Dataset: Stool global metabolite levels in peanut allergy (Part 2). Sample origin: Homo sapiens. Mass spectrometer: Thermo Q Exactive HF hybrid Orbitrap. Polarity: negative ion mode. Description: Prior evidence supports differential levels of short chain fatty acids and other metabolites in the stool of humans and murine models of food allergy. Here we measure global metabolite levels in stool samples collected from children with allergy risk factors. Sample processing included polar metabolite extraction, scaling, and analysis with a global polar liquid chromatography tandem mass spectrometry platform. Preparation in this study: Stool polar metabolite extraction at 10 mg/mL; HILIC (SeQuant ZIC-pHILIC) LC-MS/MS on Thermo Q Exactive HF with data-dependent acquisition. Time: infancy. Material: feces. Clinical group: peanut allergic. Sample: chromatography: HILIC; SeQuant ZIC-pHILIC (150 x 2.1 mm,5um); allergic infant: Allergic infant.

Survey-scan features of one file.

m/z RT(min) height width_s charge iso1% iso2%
146.9966 12.99 8.6e4 5 - - -
89.0080 12.99 7.6e4 7 - - -
315.1311 13.01 4.6e4 19 - - -
115.0756 13.03 6.6e4 11 - - -
102.9842 13.05 1.5e5 5 - - -
148.9908 13.05 1.4e5 13 - - -
74.9926 13.05 1.0e5 12 - - -
89.0383 13.05 7.8e4 11 - - -
147.0613 13.05 7.5e4 8 - - -
198.0401 13.07 4.7e4 14 - - -
262.0566 13.07 4.5e4 19 - - -
89.0084 13.12 8.3e4 48 - - -
216.1349 13.14 1.2e5 15 1 9 -
129.0187 13.14 1.1e5 32 - - -
287.1360 13.14 7.0e4 18 1 18 -
95.9792 13.14 5.7e4 27 - - -
190.0353 13.16 3.3e5 13 1 4 -
133.0406 13.16 2.5e5 5 - - -
200.9858 13.16 1.1e5 13 - - -
89.0384 13.16 8.3e4 13 - - -
131.0344 13.16 4.5e4 21 - - -
317.1465 13.18 2.6e5 14 1 13 -
997.3338 13.18 1.9e5 22 1 45 15
276.0724 13.18 1.9e5 18 - - -
121.0287 13.18 1.1e5 13 - - -
89.0078 13.18 7.2e4 9 - - -
639.1091 13.18 6.1e4 13 1 31 -
292.0672 13.18 5.2e4 21 - - -
498.1642 13.20 7.1e4 21 2 46 -
260.1252 13.20 6.2e4 14 - - -
111.0192 13.20 5.3e4 22 - - -
98.0238 13.20 4.4e4 32 - - -
134.9605 13.22 5.0e4 34 - - -
132.9860 13.24 1.6e5 13 1 8 -
128.0346 13.24 5.0e4 18 - - -
129.0550 13.24 5.0e4 17 - - -
327.0833 13.26 1.8e5 14 1 13 -
544.1883 13.26 5.9e4 22 1 23 -
322.0778 13.29 6.5e4 19 1 15 -
103.0392 13.29 6.4e4 28 - - -
133.0416 13.31 1.6e5 9 1 5 30
121.0287 13.31 1.4e5 39 - - -
165.0188 13.33 1.2e5 13 - - -
114.0552 13.33 5.7e4 25 - - -
145.0138 13.33 5.2e4 14 - - -
134.9604 13.33 4.4e4 16 - - -
189.0514 13.42 7.2e4 13 - - -
128.0346 13.42 5.3e4 5 - - -
130.5010 13.42 4.4e4 18 - - -
115.0756 13.44 8.2e4 32 - - -
274.1409 13.44 5.3e4 18 - - -
674.2511 13.46 1.0e5 16 1 31 13
171.1385 13.46 5.4e4 44 - - -
203.0670 13.46 5.2e4 13 - - -
345.2142 13.46 4.4e4 12 - - -
242.0515 13.48 2.1e5 11 1 6 -
161.0450 13.48 1.2e5 17 - - -
437.1412 13.48 1.1e5 13 1 23 -
165.0401 13.48 7.7e4 25 - - -
263.0386 13.48 6.5e4 16 1 6 -
359.1194 13.50 8.3e4 17 1 16 -
141.0186 13.50 6.2e4 10 - - -
128.0345 13.50 6.0e4 21 - - -
267.1074 13.50 5.6e4 13 - - -
195.0504 13.50 4.8e4 37 - - -
201.0375 13.50 4.7e4 16 - - -
191.0193 13.53 1.4e5 15 - - -
91.9998 13.53 5.9e4 13 - - -
166.9569 13.53 5.5e4 34 - - -
186.0117 13.53 4.9e4 15 1 21 -
139.0030 13.55 2.4e5 12 1 4 -
69.0335 13.55 1.7e5 12 - - -
95.0128 13.55 7.7e4 12 - - -
179.0994 13.55 4.5e4 15 - - -
134.9605 13.57 5.8e4 54 - - -
103.0391 13.57 5.6e4 26 - - -
128.0348 13.57 5.2e4 24 - - -
235.0755 13.59 9.1e4 13 - - -
152.9858 13.59 8.2e4 11 - - -
300.0723 13.59 7.2e4 13 1 13 -
243.0178 13.59 7.2e4 18 - - -
114.0553 13.59 5.9e4 22 - - -
95.9792 13.61 6.2e4 36 - - -
89.0078 13.63 7.2e4 8 - - -
230.0303 13.65 1.8e5 11 1 9 -
91.0391 13.65 4.7e4 36 - - -
182.9964 13.67 8.6e4 17 - - -
151.0395 13.69 8.5e4 44 - - -
122.9669 13.69 4.6e4 22 - - -
336.0759 13.69 4.6e4 13 - - -
352.1249 13.76 1.3e5 15 1 14 -
503.1618 13.76 4.8e4 55 - - -
422.0692 13.78 1.8e5 27 1 19 -
89.0383 13.78 7.0e4 10 - - -
339.1284 13.78 6.2e4 15 1 11 -
175.0244 13.83 5.4e4 15 - - -
423.0615 13.85 5.4e4 27 1 19 -
166.0538 13.87 7.3e4 101 - - -
131.0707 13.87 6.5e4 35 - - -
92.0206 13.89 4.8e4 33 - - -
317.0991 13.91 1.0e5 13 1 12 -
95.9791 13.93 5.9e4 16 1 12 -
103.0391 13.95 6.4e4 25 - - -
115.0756 13.97 8.6e4 34 - - -
114.0553 13.97 5.2e4 19 - - -
241.0577 13.99 2.2e5 13 1 7 -
322.0778 13.99 1.0e5 16 1 10 -
128.0346 13.99 5.2e4 12 - - -
209.0451 13.99 4.8e4 14 1 11 -
404.1046 13.99 4.7e4 17 - - -
137.0399 14.06 1.1e5 12 - - -
307.1511 14.06 4.9e4 17 - - -
280.0496 14.06 4.4e4 12 - - -
205.0350 14.09 1.6e5 15 1 7 -
151.0394 14.09 7.2e4 71 1 10 -
558.1674 14.09 5.9e4 15 1 28 -
843.2926 14.09 4.9e4 22 2 71 -
122.9668 14.09 4.6e4 14 - - -
89.0082 14.11 7.8e4 12 - - -
131.0707 14.11 6.8e4 27 - - -
114.0552 14.17 5.0e4 17 - - -
230.9967 14.19 2.6e5 16 1 6 3
203.0558 14.19 2.5e5 12 1 5 -
706.2410 14.19 6.7e4 33 1 26 11
690.2464 14.24 2.4e5 24 1 30 -
122.9669 14.24 5.2e4 15 - - -
91.0389 14.28 5.1e4 26 - - -
259.0130 14.31 1.6e5 17 - - -
89.0384 14.31 7.7e4 7 - - -
165.0402 14.31 5.0e4 70 - - -
92.0206 14.31 4.9e4 28 - - -
95.9791 14.33 6.7e4 80 - - -
754.2612 14.33 5.4e4 40 - - -
166.9569 14.35 8.0e4 55 - - -
122.9668 14.35 6.1e4 16 - - -
114.0553 14.37 4.3e4 12 - - -
134.9605 14.39 5.4e4 20 - - -
129.0550 14.39 4.4e4 13 - - -
261.0075 14.41 1.5e5 15 1 8 -
753.7592 14.44 9.5e4 36 1 28 -
188.9389 14.44 4.3e4 47 - - -
154.0140 14.46 1.8e5 10 1 4 -
143.1183 14.48 9.0e4 49 - - -
89.0385 14.48 7.9e4 11 - - -
456.1358 14.50 6.3e4 15 - - -
236.0232 14.52 1.5e5 13 1 6 4
92.0205 14.52 5.9e4 58 - - -
143.1071 14.54 1.6e5 124 - - -
115.0756 14.54 1.3e5 53 - - -
341.1088 14.54 1.1e5 21 - - -
101.0598 14.56 1.7e5 393 - - -
355.0882 14.58 3.5e5 13 1 9 2
131.0707 14.58 6.1e4 33 - - -
189.0876 14.60 1.6e5 13 - - -
91.0386 14.60 4.7e4 6 - - -
91.0388 14.65 4.3e4 6 - - -
121.0287 14.68 1.8e5 81 - - -
553.0498 14.68 8.6e4 14 1 17 -
89.0384 14.68 8.0e4 15 - - -
189.0400 14.68 5.2e4 16 1 10 -
98.0237 14.68 4.3e4 12 - - -
102.0551 14.70 1.3e5 17 - - -
101.0235 14.70 1.1e5 112 - - -
276.0209 14.70 5.9e4 13 - - -
74.9897 14.70 5.5e4 61 - - -
128.0344 14.74 4.7e4 27 - - -
98.0237 14.74 4.7e4 13 - - -
203.0557 14.74 4.3e4 16 - - -
137.5318 14.77 6.6e4 10 - - -
91.0385 14.77 5.1e4 7 - - -
915.2986 14.77 4.8e4 23 - - -
114.0552 14.77 4.7e4 23 - - -
219.0507 14.77 4.6e4 31 - - -
115.0392 14.79 4.4e4 17 - - -
274.1410 14.81 1.3e5 14 1 15 -
129.0551 14.81 4.4e4 31 - - -
161.0450 14.83 2.1e5 30 1 6 -
874.2804 14.83 7.6e4 26 1 37 -
129.0186 14.83 4.7e4 11 - - -
145.0501 14.83 4.3e4 11 - - -
267.9954 14.86 9.2e4 7 - - -
369.0674 14.86 5.3e4 15 1 16 -
133.0135 14.86 4.9e4 31 - - -
278.0339 14.88 3.3e5 9 1 6 4
96.9416 14.88 1.1e5 6 - - -
690.2466 14.88 9.4e4 30 1 33 10
203.0192 14.88 8.6e4 15 - - -
129.0185 14.88 8.3e4 6 - - -
96.9755 14.88 7.2e4 9 - - -
425.6458 14.91 2.5e5 20 2 38 -
96.9761 14.91 1.6e5 12 - - -
914.2988 14.91 9.6e4 23 - - -
374.0401 14.91 9.6e4 7 - - -
950.2646 14.96 1.4e5 11 1 37 17
855.3073 14.96 4.8e4 23 - - -
174.9369 14.96 4.4e4 9 - - -
196.9228 14.98 2.0e5 8 - - -
216.9090 14.98 1.0e5 12 - - -
310.0062 14.98 8.4e4 15 1 6 -
152.9171 14.98 4.9e4 15 - - -
89.0080 15.00 8.8e4 16 - - -
93.0003 15.00 4.8e4 50 - - -
157.1228 15.03 1.6e5 263 - - -
180.9419 15.03 5.0e4 15 - - -
168.9630 15.03 4.6e4 15 - - -
115.0392 15.03 4.4e4 15 - - -
335.1572 15.05 2.2e5 16 1 12 -
191.0667 15.05 1.9e5 13 1 7 -
96.9764 15.05 1.8e5 12 - - -
129.0185 15.05 1.4e5 9 1 4 -
87.0077 15.05 1.1e5 113 - - -
102.0550 15.05 1.0e5 16 - - -
89.0385 15.05 8.8e4 32 - - -
96.9420 15.07 7.3e4 8 - - -
158.9339 15.07 5.9e4 19 - - -
85.0283 15.07 5.6e4 12 - - -
103.0391 15.07 5.5e4 71 - - -
111.0191 15.07 4.4e4 15 - - -
111.0078 15.10 2.5e5 11 - - -
89.0385 15.10 6.9e4 8 - - -
128.0346 15.10 5.1e4 19 - - -
189.0402 15.12 1.7e5 11 1 8 -
129.0187 15.12 1.5e5 6 - - -
101.0234 15.12 1.1e5 5 - - -
93.0003 15.12 5.3e4 14 - - -
114.0551 15.12 5.0e4 40 - - -
190.9708 15.14 1.3e5 16 - - -
91.0387 15.14 4.7e4 6 - - -
88.9870 15.16 4.9e4 8 - - -
230.9993 15.20 1.1e5 19 - - -
212.9888 15.20 1.0e5 16 1 16 -
351.0565 15.20 5.6e4 19 - - -
131.0706 15.22 7.1e4 43 - - -
129.0548 15.22 4.8e4 20 - - -
115.0391 15.22 4.7e4 16 - - -
89.0385 15.25 9.5e4 23 - - -
143.1184 15.25 5.4e4 8 - - -
998.3549 15.25 4.6e4 24 1 46 -
206.0383 15.27 1.0e5 17 1 20 -
502.1779 15.29 2.2e5 17 1 23 3
102.0551 15.29 9.5e4 86 - - -
103.0391 15.29 6.0e4 31 - - -
461.0019 15.29 5.5e4 14 - - -
283.2643 15.29 4.8e4 121 - - -
98.0236 15.29 4.4e4 44 - - -
87.0077 15.31 2.0e5 19 - - -
151.0394 15.31 9.1e4 26 - - -
164.0711 15.31 8.6e4 197 - - -
134.9604 15.31 7.5e4 27 - - -
128.0346 15.31 6.2e4 44 - - -
233.1546 15.31 4.4e4 71 - - -
197.0062 15.34 1.7e5 12 - - -
122.9668 15.34 6.0e4 22 - - -
93.0003 15.34 5.2e4 17 - - -
93.0178 15.34 4.4e4 28 - - -
174.9820 15.36 3.4e5 10 1 6 -
131.0343 15.36 1.2e5 11 - - -
115.0392 15.36 4.4e4 23 - - -
373.2090 15.38 9.1e4 14 1 24 -
80.0106 15.40 6.6e4 32 - - -
89.0381 15.40 5.8e4 8 - - -
111.0191 15.40 4.7e4 20 - - -
105.9351 15.40 4.4e4 24 - - -
174.9809 15.42 8.5e4 13 - - -
91.0388 15.44 5.1e4 15 - - -
129.0551 15.44 4.8e4 19 - - -
146.0452 15.46 6.8e4 107 - - -
92.0206 15.46 5.2e4 18 - - -
74.9927 15.48 1.9e5 141 - - -
115.0756 15.48 1.1e5 40 1 7 22
117.0548 15.48 4.4e4 24 - - -
122.9668 15.52 7.9e4 50 - - -
134.9605 15.54 7.3e4 33 - - -
175.0665 15.57 5.8e4 9 - - -
131.0706 15.57 5.6e4 5 - - -
248.0410 15.59 5.3e4 13 - - -
93.0001 15.59 4.7e4 12 - - -
608.2119 15.61 4.6e4 27 - - -
131.0706 15.65 6.5e4 9 - - -
103.0391 15.69 5.5e4 13 - - -
91.0388 15.72 4.7e4 14 - - -
89.0386 15.74 8.4e4 19 - - -
117.0550 15.74 4.7e4 26 - - -
89.0081 15.76 5.4e4 18 - - -
114.0552 15.76 4.7e4 38 - - -
159.0657 15.78 8.1e4 128 - - -
151.0394 15.80 6.2e4 98 - - -
91.0388 15.82 4.4e4 13 - - -
121.0287 15.85 1.6e5 43 1 6 -
101.0234 15.89 1.1e5 157 1 5 -
89.0083 15.89 8.5e4 35 - - -
681.2412 15.91 2.0e5 24 2 60 -
89.0384 15.97 8.5e4 8 - - -
115.0756 16.01 1.3e5 55 - - -
89.0385 16.06 6.3e4 6 - - -
98.0237 16.06 4.3e4 88 - - -
89.0085 16.08 7.2e4 10 - - -
92.0206 16.08 5.9e4 42 - - -
307.1511 16.10 2.7e5 48 1 11 -
121.0287 16.10 1.6e5 147 - - -
95.9791 16.14 7.6e4 215 - - -
91.0388 16.14 5.7e4 18 - - -
131.0706 16.16 6.3e4 30 - - -
89.0389 16.18 7.2e4 6 - - -
92.0206 16.29 5.1e4 18 - - -
131.0706 16.31 5.8e4 39 - - -
237.0072 16.33 7.8e4 11 1 8 -
128.0345 16.33 5.1e4 25 - - -
165.0401 16.39 4.5e4 45 - - -
201.1352 16.41 5.1e4 19 1 11 -
103.0391 16.41 4.6e4 23 - - -
74.9927 16.48 2.2e5 131 - - -
122.9668 16.48 1.1e5 26 - - -
863.8059 16.48 7.7e4 23 2 71 -
115.0756 16.50 1.0e5 56 - - -
92.0206 16.57 5.3e4 16 - - -
93.0003 16.61 6.1e4 97 - - -
89.0085 16.63 7.8e4 18 - - -
180.9576 16.72 4.8e4 46 - - -
103.0391 16.74 5.1e4 33 - - -
216.1350 16.76 5.6e4 19 1 11 -
89.0081 16.78 8.1e4 12 - - -
140.9649 16.82 7.3e4 59 1 13 13
89.0385 16.87 8.2e4 10 - - -
92.0205 16.89 5.0e4 31 - - -
89.0079 16.91 7.4e4 5 - - -
134.9605 16.91 7.0e4 60 - - -
131.0707 16.91 5.5e4 25 - - -
98.0237 16.93 5.0e4 29 - - -
89.0387 16.97 8.5e4 9 - - -
180.0662 16.99 1.7e5 41 1 8 -
435.0449 17.04 4.3e4 24 1 20 -
597.0982 17.06 1.6e5 23 - - -
102.0551 17.06 6.0e4 14 - - -
137.0794 17.10 1.7e5 47 - - -
103.0391 17.12 4.8e4 16 - - -
92.0206 17.22 5.7e4 22 1 13 -
249.1454 17.24 1.4e5 17 1 9 -
117.0185 17.24 1.0e5 98 - - -
89.0387 17.24 8.2e4 9 - - -
93.0003 17.24 5.5e4 82 - - -
91.0388 17.24 5.1e4 40 - - -
98.0237 17.26 4.4e4 20 - - -
89.0085 17.28 7.6e4 7 - - -
128.0345 17.28 5.3e4 25 - - -
165.0402 17.28 4.6e4 35 - - -
146.0453 17.28 4.4e4 46 - - -
117.0186 17.30 1.2e5 6 - - -
102.0551 17.30 6.2e4 14 - - -
89.0382 17.35 7.6e4 6 - - -
320.0624 17.37 2.5e5 13 1 9 3
115.0756 17.37 1.1e5 44 - - -
159.5270 17.37 6.7e4 10 2 12 -
131.0707 17.37 5.3e4 15 - - -
116.9278 17.37 4.4e4 38 - - -
89.0081 17.39 8.2e4 8 - - -
92.0206 17.41 5.6e4 24 - - -
89.0387 17.45 8.1e4 10 - - -
91.0387 17.45 4.6e4 22 - - -
129.0551 17.49 4.7e4 37 - - -
103.0391 17.53 4.5e4 20 - - -
131.0819 17.57 1.5e5 16 1 5 -
131.0707 17.57 4.9e4 9 - - -
246.1206 17.60 1.4e5 25 1 7 -
89.0085 17.60 7.4e4 4 - - -
355.2098 17.60 5.3e4 24 - - -
183.1247 17.64 1.9e5 24 1 7 -
89.0382 17.64 7.5e4 6 - - -
89.0080 17.66 8.5e4 20 - - -
102.0551 17.66 5.7e4 23 - - -
162.9596 17.72 1.1e5 112 - - -
144.0741 17.72 8.3e4 28 - - -
151.0395 17.74 5.3e4 55 - - -
91.0389 17.74 4.8e4 16 - - -
96.9591 17.74 4.6e4 30 - - -
89.0385 17.76 8.2e4 17 - - -
102.0550 17.80 6.2e4 15 - - -
140.9649 17.82 9.3e4 80 - - -
122.9668 17.89 1.5e5 88 - - -
101.0234 17.96 9.1e4 78 - - -
89.0389 17.96 8.0e4 9 - - -
116.9278 17.98 4.8e4 21 - - -
157.1229 18.02 1.4e5 98 - - -
89.0384 18.02 8.2e4 11 - - -
235.9532 18.04 4.6e4 140 - - -
144.0741 18.09 7.7e4 108 - - -
89.0385 18.09 4.9e4 11 - - -
131.0707 18.16 5.2e4 34 - - -
116.9278 18.18 4.5e4 12 - - -
102.0551 18.22 5.8e4 39 - - -
91.0388 18.25 4.7e4 8 - - -
317.1465 18.33 1.2e5 35 - - -
89.0386 18.35 8.5e4 5 - - -
91.0388 18.37 4.9e4 31 - - -
89.0080 18.40 8.5e4 30 - - -
116.9277 18.44 5.0e4 12 - - -
121.0287 18.48 1.2e5 6 - - -
196.9756 18.51 6.1e4 14 - - -
116.9277 18.51 4.6e4 27 - - -
89.0387 18.53 8.5e4 11 - - -
